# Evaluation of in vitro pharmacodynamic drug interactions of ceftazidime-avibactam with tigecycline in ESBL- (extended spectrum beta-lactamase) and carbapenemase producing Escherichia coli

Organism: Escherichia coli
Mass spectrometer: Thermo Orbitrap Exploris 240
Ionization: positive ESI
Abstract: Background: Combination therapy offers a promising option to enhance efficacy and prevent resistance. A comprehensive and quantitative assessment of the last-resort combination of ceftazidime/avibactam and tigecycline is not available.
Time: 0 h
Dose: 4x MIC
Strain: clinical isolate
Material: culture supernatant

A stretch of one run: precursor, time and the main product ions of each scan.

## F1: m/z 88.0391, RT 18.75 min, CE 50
42.0338 : 1.000
46.0651 : 0.297
70.0646 : 0.373
88.0393 : 0.613

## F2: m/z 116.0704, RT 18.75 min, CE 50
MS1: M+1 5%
70.0650 : 1.000
116.0705 : 0.222

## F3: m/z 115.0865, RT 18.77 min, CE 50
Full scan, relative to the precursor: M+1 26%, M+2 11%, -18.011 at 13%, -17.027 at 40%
40.3235 : 0.040
54.6641 : 0.039
62.0956 : 0.037
70.0650 : 1.000
115.0866 : 0.112

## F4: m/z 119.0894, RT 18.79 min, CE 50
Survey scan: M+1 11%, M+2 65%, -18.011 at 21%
73.0841 : 1.000

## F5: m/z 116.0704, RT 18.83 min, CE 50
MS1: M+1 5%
70.0650 : 1.000
116.0705 : 0.232

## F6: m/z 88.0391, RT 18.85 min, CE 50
42.0339 : 1.000
88.0394 : 0.534

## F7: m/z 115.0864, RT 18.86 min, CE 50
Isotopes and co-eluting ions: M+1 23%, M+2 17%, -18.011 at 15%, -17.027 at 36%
58.1967 : 0.033
60.1602 : 0.037
70.0650 : 1.000
72.9515 : 0.030
115.0867 : 0.090

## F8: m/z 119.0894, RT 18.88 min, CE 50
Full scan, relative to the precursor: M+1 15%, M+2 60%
50.0438 : 0.520
73.0841 : 1.000
74.6654 : 0.444
75.4466 : 0.508

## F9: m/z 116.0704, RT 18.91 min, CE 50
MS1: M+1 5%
70.0650 : 1.000
116.0705 : 0.230

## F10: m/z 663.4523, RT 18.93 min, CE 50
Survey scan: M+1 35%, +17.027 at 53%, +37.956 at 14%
79.0568 : 0.185
100.1313 : 0.199
327.0783 : 0.623
383.1393 : 0.208
439.2012 : 0.483
495.2669 : 1.000
551.3224 : 0.206

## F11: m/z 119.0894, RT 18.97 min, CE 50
42.7232 : 0.344
60.0562 : 0.373
72.0806 : 0.436
73.0841 : 1.000
74.8353 : 0.308
76.2761 : 0.382
79.1394 : 0.308

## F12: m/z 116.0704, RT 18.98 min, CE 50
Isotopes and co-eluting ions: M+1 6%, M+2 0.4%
70.0650 : 1.000
116.0705 : 0.231

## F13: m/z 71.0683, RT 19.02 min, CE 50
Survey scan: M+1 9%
56.0458 : 0.072
71.0683 : 1.000

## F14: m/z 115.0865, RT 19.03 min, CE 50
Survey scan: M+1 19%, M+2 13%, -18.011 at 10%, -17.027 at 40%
45.9265 : 0.037
56.8074 : 0.038
70.0650 : 1.000
77.1489 : 0.037
112.1997 : 0.036
115.0867 : 0.098

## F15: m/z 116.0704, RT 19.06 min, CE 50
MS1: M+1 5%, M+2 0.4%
70.0650 : 1.000
116.0705 : 0.228

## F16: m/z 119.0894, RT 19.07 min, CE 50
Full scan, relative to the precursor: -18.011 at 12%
43.5522 : 0.358
48.9779 : 0.332
73.0842 : 1.000
86.6123 : 0.328
103.0546 : 0.376

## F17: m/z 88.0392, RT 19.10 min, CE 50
42.0338 : 1.000
46.0651 : 0.650
88.0392 : 0.633

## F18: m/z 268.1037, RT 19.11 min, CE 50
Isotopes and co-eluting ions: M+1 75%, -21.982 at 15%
109.4812 : 0.267
124.5503 : 0.259
136.0617 : 1.000
137.9834 : 0.293
156.8986 : 0.296
228.4097 : 0.443

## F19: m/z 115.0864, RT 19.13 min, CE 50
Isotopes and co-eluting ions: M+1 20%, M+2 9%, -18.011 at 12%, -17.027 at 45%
70.0651 : 1.000
97.0764 : 0.058
110.1413 : 0.034
115.0866 : 0.083

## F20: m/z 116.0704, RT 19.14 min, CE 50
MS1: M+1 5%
70.0650 : 1.000
116.0704 : 0.222

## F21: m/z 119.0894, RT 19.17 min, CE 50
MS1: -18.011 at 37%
57.4375 : 0.306
71.0684 : 0.354
73.0842 : 1.000

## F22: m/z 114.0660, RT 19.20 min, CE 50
44.0494 : 1.000
68.0494 : 0.389
114.0667 : 0.525

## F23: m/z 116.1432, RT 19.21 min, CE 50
70.0651 : 1.000

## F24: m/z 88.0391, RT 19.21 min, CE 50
42.0338 : 1.000
88.0393 : 0.579

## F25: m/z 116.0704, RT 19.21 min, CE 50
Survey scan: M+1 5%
70.0651 : 1.000
116.0706 : 0.229

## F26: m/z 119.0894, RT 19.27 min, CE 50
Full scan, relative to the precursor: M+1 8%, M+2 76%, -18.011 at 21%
47.0278 : 0.312
50.2936 : 0.306
59.3036 : 0.314
73.0840 : 1.000

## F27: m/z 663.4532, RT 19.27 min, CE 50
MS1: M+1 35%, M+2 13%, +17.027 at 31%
139.0437 : 0.163
327.0790 : 0.631
383.1415 : 0.256
439.2047 : 0.475
495.2646 : 1.000
551.3277 : 0.202

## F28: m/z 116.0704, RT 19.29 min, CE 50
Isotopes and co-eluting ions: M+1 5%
70.0650 : 1.000
116.0705 : 0.231

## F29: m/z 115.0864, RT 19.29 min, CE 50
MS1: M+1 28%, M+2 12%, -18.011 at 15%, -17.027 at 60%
40.3169 : 0.035
70.0650 : 1.000
115.0861 : 0.050

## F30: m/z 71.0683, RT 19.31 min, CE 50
65.9120 : 0.086
71.0683 : 1.000
